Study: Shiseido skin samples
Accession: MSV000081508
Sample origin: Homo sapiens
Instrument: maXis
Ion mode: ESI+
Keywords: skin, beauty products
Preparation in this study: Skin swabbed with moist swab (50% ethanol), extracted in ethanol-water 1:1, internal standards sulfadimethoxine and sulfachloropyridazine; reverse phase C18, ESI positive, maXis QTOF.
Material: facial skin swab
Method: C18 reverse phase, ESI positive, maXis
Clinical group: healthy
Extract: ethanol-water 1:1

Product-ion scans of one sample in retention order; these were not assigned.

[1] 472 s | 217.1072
217.1052 100
205.1440 11
136.9325 2

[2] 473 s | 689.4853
689.4782 100
687.4682 10
315.2089 6
323.2453 6
467.8244 6
618.7205 6
584.1271 6
349.1978 5
360.7923 5
642.4686 4
605.8026 4
476.3001 4
482.7907 4
462.2663 3

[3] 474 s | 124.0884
124.0882 100
84.0457 10

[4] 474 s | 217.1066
217.1060 100
198.1861 11

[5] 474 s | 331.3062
331.3056 100
247.0042 36
329.1920 31
180.9172 26
95.0201 24
136.0837 23
117.0741 21
247.1069 20
294.9126 17
149.0574 15
284.8122 12
313.2968 11
308.8604 10

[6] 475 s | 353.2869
300.9268 100
312.3672 84
292.1438 67
113.0265 65
331.3014 54
278.9017 49
334.8698 49
240.8947 40
283.7029 37
349.8282 36
282.2913 23
283.2746 18
282.2273 11

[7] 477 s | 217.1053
217.1061 100
116.0692 18
200.9253 17

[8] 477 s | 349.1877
331.3019 100
347.1674 63
231.0941 53
239.2247 49
347.2379 41
347.2835 32
193.8308 6

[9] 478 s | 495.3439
495.3409 100
493.3467 16
117.0923 13
409.2547 11
493.3825 11
174.1553 10
450.8300 10
476.7973 10
311.3202 10
231.0517 8
343.1357 8
289.2508 8
400.8458 8
419.8263 7

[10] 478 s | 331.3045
331.3003 100
236.8211 15
254.2971 14
127.0951 14
314.2868 13
229.1074 11
126.1366 10
147.0883 9
329.1760 9
125.1316 8
250.8734 4

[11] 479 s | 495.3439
495.3381 100
243.1771 23
493.3707 21
116.1154 18
310.3152 16
458.7900 15
181.1008 15
383.8264 14
355.7287 14
231.1914 13
311.2944 11
421.2895 11
489.0037 8
347.1805 7

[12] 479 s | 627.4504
627.4431 100
625.4364 18
603.8172 14
311.1862 12
530.8089 10
612.6805 10
447.2992 8
460.9468 8
570.8392 7
624.4960 7
256.8812 6
367.3463 6
300.8841 6
428.8370 6

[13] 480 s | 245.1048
163.0938 100
161.0701 99
202.1073 91
160.0744 87
212.1435 82

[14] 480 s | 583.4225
583.4216 100
295.2423 12
298.2928 11
275.1138 10
125.0946 10
268.8940 9
200.1431 8
324.8017 8
355.1986 8
581.4007 7
565.4415 6
424.7424 5
580.6069 5
315.8598 4

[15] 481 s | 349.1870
331.2990 100
270.8696 88
95.0185 86
313.2917 79
326.8797 71
320.8972 69
290.8651 60
177.0508 55
331.9173 43
331.7565 17

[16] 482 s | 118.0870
118.0863 100
100.5138 19

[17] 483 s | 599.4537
599.4555 100
597.3939 63
596.3975 22
483.3288 18
349.1873 10
435.3031 10
596.7208 10
422.8232 9
582.7036 8
557.7952 8
584.8748 8
185.0755 7
402.9862 7
496.3802 7

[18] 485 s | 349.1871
349.1859 100
331.3072 14
332.2978 9
323.1219 7
96.9770 3

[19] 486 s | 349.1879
349.1863 100
331.3039 22
346.9585 17
301.8832 15

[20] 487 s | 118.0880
118.0877 100

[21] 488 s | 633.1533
633.1466 100
631.4347 6
106.0742 6
396.8156 5
631.4806 5
479.0951 5
284.8103 5
522.2989 4
311.2874 4
578.6049 3
521.7623 3
568.7893 3
243.0945 3
566.7919 3

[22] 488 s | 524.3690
439.3343 100
319.7052 99
341.2386 97
340.8819 79
477.8171 75
175.1280 73
508.9355 73
116.1178 72
289.1323 69
276.8660 62
283.2633 59
509.8144 58
522.3351 55
340.8057 53

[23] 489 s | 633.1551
633.1486 100
631.4813 8
631.4269 7
619.7350 7
456.7906 4
616.7751 3
630.4364 3
230.1564 3
627.2942 3
498.8293 3
614.7054 3
516.7745 3
310.1696 2
630.4782 2

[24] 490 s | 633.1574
633.1494 100
550.8251 15
458.8116 14
272.2138 13
603.4848 13
246.1407 12
284.0555 11
537.8376 11
460.8314 10
631.4410 10
219.1566 10
337.3046 8
227.1986 8
288.8958 4

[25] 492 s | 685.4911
685.4853 100
683.4827 5
376.2246 4
271.1549 4
584.0433 4
578.3420 4
359.3000 3
361.2087 3
622.7086 3
325.8676 3
269.1789 3
475.2353 3
467.3512 2
679.9401 2

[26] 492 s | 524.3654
524.3630 100
311.3033 51
493.1431 21
185.1298 19
289.2393 19
285.1884 19
462.4002 19
521.7792 19
243.1370 17
329.2817 16
375.1516 14
482.1462 14
505.4228 12
522.5876 12

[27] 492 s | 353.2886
174.0690 100
326.9242 72
255.1879 68
296.2768 58
333.3144 52
308.9083 50
240.9196 34
334.3157 26
117.0802 17

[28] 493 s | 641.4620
641.4589 100
639.4312 5
283.2593 3
387.2430 2
331.1727 2
438.8024 2
171.0113 2
337.1111 2
621.4841 2
431.3665 2
391.3170 2
638.8400 2
577.7709 2
480.7961 2

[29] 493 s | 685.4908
685.4837 100
683.4921 8
683.4348 6
354.2868 6
527.2732 5
562.9678 5
476.8118 5
385.2893 4
511.8134 4
375.2038 4
604.6693 4
270.2527 4
508.7017 3
339.3105 3

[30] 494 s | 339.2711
337.0718 100
95.0863 65
337.2582 58
205.0431 57
337.1019 49
337.3143 48
243.1704 47

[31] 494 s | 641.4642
641.4570 100
389.8905 7
460.7934 6
299.1554 5
323.8852 5
591.3768 4
597.1613 4
309.2787 4
638.3339 4
136.9787 3
639.4528 3
403.1967 3
501.3176 3
500.7990 3

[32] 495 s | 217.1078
200.9244 100
190.0978 53

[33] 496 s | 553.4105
553.4097 100
529.0105 7
458.8995 4
132.0725 4
243.1212 4
506.9098 4
282.2752 4
550.6320 4
551.2296 3
387.0222 3
304.8342 3
516.3541 3
444.7695 3
467.3158 3

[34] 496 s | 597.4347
597.4310 100
196.0825 10
149.1313 8
349.2275 7
436.7581 7
595.3777 7
425.3710 7
430.8159 7
253.1777 7
329.1606 6
560.7379 6
333.1890 6
533.7670 6
552.7493 6

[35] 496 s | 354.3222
313.2967 100
97.0986 46
278.9009 45
113.0750 42
331.3024 39
129.0731 33
298.0264 31
333.3105 31
338.8544 25
349.3093 24
352.1818 23
338.9679 11
339.2360 9
338.8941 7

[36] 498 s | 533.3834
533.3834 100
111.1211 21
530.7876 18
209.1167 18
468.8245 17
322.8778 16
446.7000 16
371.2432 16
511.2654 14
338.9614 10

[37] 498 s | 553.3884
553.3835 100
116.1202 7
551.6259 6
231.2005 6
215.1570 5
528.0015 5
538.0177 5
274.1414 4
82.0371 4
229.9252 4
173.1582 4
537.4926 4
528.9836 4
117.0937 4

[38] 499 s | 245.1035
245.1003 100
174.0936 15
80.9464 14

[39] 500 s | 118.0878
118.0869 100
90.9512 21

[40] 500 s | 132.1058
99.5122 100
90.5038 59
112.5201 40
118.9668 26
100.1298 8
99.6478 7

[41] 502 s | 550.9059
173.1522 100
115.1112 43
245.9320 41
282.8675 38
537.0228 37
284.8181 36
308.9074 30
534.4863 29
440.7802 28
460.7915 27
512.7613 26
385.7505 25
487.3137 22
231.1936 19

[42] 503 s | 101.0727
101.0715 100
101.5044 8
101.3913 4

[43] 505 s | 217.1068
217.1046 100
200.9278 19

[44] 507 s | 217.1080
217.1059 100
186.1283 12
158.1202 12
176.9616 12
175.1090 9

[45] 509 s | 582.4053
582.4025 100
115.1145 4
173.1585 4
579.9294 3
580.4152 2
464.3831 2
579.3882 2
556.0057 2
375.8832 2
421.8309 2
283.2577 1
562.6959 1
446.7234 1
117.0992 1

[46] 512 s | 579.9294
173.1516 100
214.1497 62
572.4183 58
148.0471 49
443.7807 48
579.9227 45
447.2770 42
115.1077 41
514.3739 39
513.7252 39
101.0969 38
347.2816 37
557.3036 37
462.8158 36

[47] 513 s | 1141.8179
1141.8115 100
1137.8109 10
454.7755 8
622.4329 7
1075.6860 7
1101.2130 7
1088.4211 7
1070.7560 7
573.4056 6
835.5786 6
517.2291 6
944.0543 6
745.5078 5
739.5594 5

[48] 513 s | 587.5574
587.5494 100
464.3152 7
452.7642 6
309.7489 5
584.9022 5
570.8021 4
134.0169 4
366.8209 4
520.7183 4
508.4125 4
327.7915 4
333.1949 4
573.0149 3
420.8211 3

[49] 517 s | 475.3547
475.3563 100
429.2988 34
427.3031 28
220.1782 27
473.3043 25
278.9072 24
282.8815 23
438.7888 21
189.0181 20
387.8701 20
305.1419 19
420.2339 19
372.8838 16
218.9812 16

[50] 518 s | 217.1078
136.0953 100
199.9533 12

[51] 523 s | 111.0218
106.0124 100
100.0118 54

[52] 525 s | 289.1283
289.1257 100
247.1523 23
151.9544 21
249.9539 15
225.8906 5

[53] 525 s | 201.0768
184.9865 100
127.1088 32

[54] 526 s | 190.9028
190.9058 100
131.9626 85
149.9257 80
152.8138 13

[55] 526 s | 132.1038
132.1017 100
86.0970 26

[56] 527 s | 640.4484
640.4442 100
159.1386 8
173.1527 7
115.1145 6
283.2612 5
567.4036 4
309.2842 4
357.3098 4
442.8072 4
638.4547 4
291.1948 4
638.1279 4
405.3119 4
612.9089 4

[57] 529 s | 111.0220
109.0212 100

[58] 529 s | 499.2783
499.2787 100
226.9494 16
438.8351 10
332.0758 9
302.9868 9
446.7180 9
206.9487 8
400.8063 8
322.8697 8
228.0984 8
224.8652 8
420.8344 7
332.9608 6
479.2920 5

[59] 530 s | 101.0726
101.0734 100
101.1064 20

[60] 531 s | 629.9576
173.1543 100
429.2779 32
115.1106 31
175.1372 27
231.2062 17
289.2436 17
589.7427 16
428.3036 16
81.0340 15
427.3067 15
347.2931 14
174.1562 14
157.1256 14
250.1765 13
